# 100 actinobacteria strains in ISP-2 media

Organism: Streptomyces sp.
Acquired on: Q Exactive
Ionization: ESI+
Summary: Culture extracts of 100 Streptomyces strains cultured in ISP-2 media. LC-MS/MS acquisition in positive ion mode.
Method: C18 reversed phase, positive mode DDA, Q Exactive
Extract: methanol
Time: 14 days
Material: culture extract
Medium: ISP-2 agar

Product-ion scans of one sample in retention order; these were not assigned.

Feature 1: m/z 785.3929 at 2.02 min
119.0816:99 185.1649:257 195.0764:103 212.1029:74 213.1598:288 230.1136:999 292.1292:243 293.1133:211 296.1967:65 310.1398:155 314.2077:76 331.2340:34 333.1086:65 394.1608:154 411.1876:270 424.2559:64 442.2666:44 605.3292:51

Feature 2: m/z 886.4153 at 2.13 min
195.1128:74 227.1026:80 296.1245:49 296.1605:69 324.1555:303 340.1869:49 409.2448:94 437.2397:189 522.2194:61 534.2554:47 551.2827:85 569.2941:32 573.2883:60 608.3406:44 635.3030:63 653.3143:143 670.3409:999 671.3443:174

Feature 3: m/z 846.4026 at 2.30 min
129.1022:616 174.0584:173 215.1392:222 226.1186:226 230.0771:391 243.1451:173 263.1391:172 323.1349:700 341.1460:543 344.1935:174 358.1723:222 403.1284:169 514.1951:216 553.2062:168 570.2346:744 614.2596:372 615.2435:161 632.2714:999

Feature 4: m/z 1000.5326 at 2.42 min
129.1023:397 227.1026:557 230.1134:307 239.1504:219 240.1343:273 303.2028:517 310.1402:268 328.1505:390 345.1770:169 358.2090:152 431.2613:148 438.1982:374 456.2091:671 532.3069:235 584.3039:841 758.4041:999 759.4046:153 1000.5312:928

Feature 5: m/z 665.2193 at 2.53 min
110.0714:66 116.0706:30 120.0808:31 129.1023:180 136.0618:795 148.0618:68 181.0499:34 203.1029:31 204.1245:559 213.1230:37 215.1395:40 229.1546:102 250.0939:243 268.1041:433 398.1227:999 399.1276:78 416.1327:123 462.1021:198

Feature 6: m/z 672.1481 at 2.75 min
157.1085:24 245.1133:29 346.0361:78 347.0435:58 363.0628:23 364.0466:67 400.1153:37 432.1095:25 450.1202:22 482.0524:40 490.1265:24 494.1099:76 501.0943:27 518.1209:29 519.1045:141 536.1315:999 537.1343:134 672.1480:32

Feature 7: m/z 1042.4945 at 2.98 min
169.0972:88 256.1443:132 283.1401:480 284.1393:289 341.1609:126 368.2292:212 396.2242:145 428.1927:129 465.2823:93 493.2764:66 497.2129:70 550.2256:60 629.2680:87 630.2521:182 647.2786:999 648.2819:151 760.3620:85 1042.4967:149

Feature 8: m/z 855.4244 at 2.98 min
116.0706:33 126.0549:54 195.1127:79 213.1233:471 214.1268:25 310.1761:290 311.1795:22 350.1346:48 407.2290:999 408.2322:122 447.1876:58 518.2610:22 544.2401:20

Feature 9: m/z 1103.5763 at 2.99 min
120.0807:96 129.1021:54 183.1492:57 204.1344:141 211.1440:62 262.1188:125 301.1504:68 319.1614:329 326.1714:124 377.1456:101 431.1915:55 476.2135:201 511.2880:158 529.2980:999 530.2598:96 530.3010:101 575.2814:110 1103.5743:202

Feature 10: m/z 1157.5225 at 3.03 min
256.1445:113 283.1400:129 284.1241:60 284.1393:283 341.1609:142 396.2244:121 398.1672:274 428.1927:99 483.2557:75 494.2233:64 511.2509:331 515.2236:63 550.2265:60 629.2672:85 630.2518:159 647.2783:999 648.2803:123 760.3623:85

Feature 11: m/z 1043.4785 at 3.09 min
256.1443:204 283.1401:142 284.1241:98 284.1391:533 341.1609:152 381.1402:75 396.2244:199 398.1671:426 428.1928:147 436.1826:73 466.2295:72 483.2562:115 494.2245:106 511.2512:448 515.2251:107 533.2355:999 534.2380:105 646.3196:110

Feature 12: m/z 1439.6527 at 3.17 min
109.9383:18 159.9558:24 159.9626:34 283.1410:24 284.1403:37 397.1838:25 440.2260:35 512.2098:160 533.2374:64 707.5573:20 794.3436:32 890.3958:20 907.4252:19 928.4539:28 1059.5538:20 1199.5911:23 1352.6282:26 1439.6541:999

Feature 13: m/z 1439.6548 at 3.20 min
123.9942:26 144.1175:25 159.9565:33 159.9622:50 172.0387:28 377.0423:25 397.1846:40 400.7864:28 512.2100:165 533.2380:60 672.8015:28 794.3470:39 928.4606:27 970.0553:29 1108.3844:31 1421.6512:36 1439.6547:999

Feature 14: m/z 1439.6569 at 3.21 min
159.9620:62 258.1357:40 512.2102:182 733.0229:45 793.8695:53 890.3898:53 918.1792:45 1027.7170:49 1092.9601:45 1127.0602:56 1439.6547:999

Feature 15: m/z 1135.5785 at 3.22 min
126.1700:28 229.1551:22 284.1259:21 349.9673:17 396.2240:21 440.2269:26 512.2100:140 513.2106:21 663.2755:19 682.9868:17 784.6745:18 794.3408:17 879.4361:24 907.4216:25 1022.4918:38 1023.4924:20 1081.5189:18 1135.5743:999

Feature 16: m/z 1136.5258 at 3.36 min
201.1235:110 284.1243:735 312.1556:90 369.2133:307 397.2085:661 429.2353:77 468.2832:165 478.2661:87 496.2768:330 593.2917:78 607.3096:73 610.3201:138 625.3209:185 709.3873:110 807.4253:96 825.4363:999 826.4376:184 923.4105:240

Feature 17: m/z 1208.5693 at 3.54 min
213.1243:15 229.1547:19 302.1508:40 378.2140:17 396.2255:21 399.2241:28 415.1934:26 440.2256:18 495.1856:18 512.2100:152 592.2380:27 794.3431:32 879.4358:24 907.4301:31 968.5016:26 1022.4901:51 1191.5490:16 1208.5699:999

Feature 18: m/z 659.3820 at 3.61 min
104.0528:36 173.1284:105 194.0812:54 201.1234:512 215.1392:999 216.1426:62 217.1339:41 229.1547:67 269.1859:161 297.1235:37 314.2075:765 315.2110:67 346.1797:175 347.1606:40 450.2018:44 460.1869:114 478.1976:195 479.2018:46

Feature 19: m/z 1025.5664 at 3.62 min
245.1129:107 342.1812:204 355.1611:83 427.2703:76 453.2133:66 455.2651:246 472.2919:101 486.2712:76 554.3337:63 555.3295:69 583.3239:694 584.3268:95 653.4021:69 682.3923:193 753.4657:80 781.4605:281 827.4299:999 828.4326:212

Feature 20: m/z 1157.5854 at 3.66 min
167.0816:133 212.1030:512 229.1549:999 314.1493:144 401.1811:109 419.1924:142 440.2502:380 452.1915:104 470.2042:140 516.2091:166 534.2200:445 569.2364:119 587.2458:148 605.2568:461 673.3184:88 690.3444:336 700.3287:138 718.3419:223

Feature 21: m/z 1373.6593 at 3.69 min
167.0813:112 195.0762:57 212.1029:426 229.1547:999 343.1974:95 440.2501:383 498.1982:89 516.2082:131 534.2197:325 553.3333:84 601.2590:54 605.2562:63 647.3003:90 718.3405:57 803.3190:73 821.3308:65 916.4060:77 934.4192:151

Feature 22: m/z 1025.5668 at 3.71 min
120.0808:79 245.1129:98 342.1813:225 355.1614:83 427.2701:94 453.2137:87 455.2653:309 472.2921:121 486.2717:97 554.3341:125 555.3297:81 583.3242:776 584.3295:117 654.3977:130 682.3927:325 781.4609:265 827.4300:999 828.4325:211

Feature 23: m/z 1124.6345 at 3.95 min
229.1182:79 342.1812:246 344.1814:175 427.2704:96 453.2129:78 454.2297:122 455.2650:284 472.2917:133 486.2711:85 554.3337:85 555.3295:83 583.3239:858 584.3267:120 682.3923:272 753.4656:95 781.4609:362 926.4980:999 927.5009:237

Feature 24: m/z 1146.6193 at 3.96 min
223.1821:12 240.8933:11 263.1393:11 329.8660:10 345.8916:10 360.1924:28 360.8553:10 366.3929:11 404.9830:12 417.1105:10 482.9842:12 775.4512:14 875.7197:11 948.4803:21 1029.5389:28 1047.5481:140 1048.5518:25 1146.6163:999

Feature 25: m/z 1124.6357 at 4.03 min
120.0808:92 342.1812:232 344.1814:143 427.2701:85 453.2124:68 454.2302:108 455.2651:259 472.2918:120 554.3346:77 555.3298:78 583.3239:814 584.3281:130 682.3923:255 753.4653:87 781.4604:372 782.4628:82 926.4982:999 927.5002:259

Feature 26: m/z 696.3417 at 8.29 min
393.0863:27 469.1182:28 525.1802:313 526.1837:40 581.2432:999 582.2465:160 637.3056:284 638.3093:61

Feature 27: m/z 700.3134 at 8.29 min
659.2877:999 660.2909:222 700.3141:164

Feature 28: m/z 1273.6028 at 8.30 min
393.0861:23 469.1174:26 525.1802:296 581.2432:999 582.2466:91 637.3058:276 638.3081:44

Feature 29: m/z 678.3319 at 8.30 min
337.0236:30 393.0862:47 469.1177:38 525.1801:382 526.1834:58 581.2429:999 582.2463:196 637.3054:190 638.3089:44

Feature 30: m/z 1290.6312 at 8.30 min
181.0838:31 196.1193:33 218.8756:31 337.0244:30 405.1566:30 516.7435:35 525.1806:129 581.2432:999 582.2438:56 637.2567:58 637.3062:866 638.3084:90 821.7259:36 858.9438:31 950.4817:32 952.8945:36 969.3409:34 1068.9232:34

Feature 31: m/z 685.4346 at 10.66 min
123.0417:104 137.0574:74 139.8925:33 181.0838:26 193.0834:40 195.0990:43 209.0786:44 237.1098:36 253.1042:29 267.1209:39 611.2648:31 631.2715:28 685.4355:999
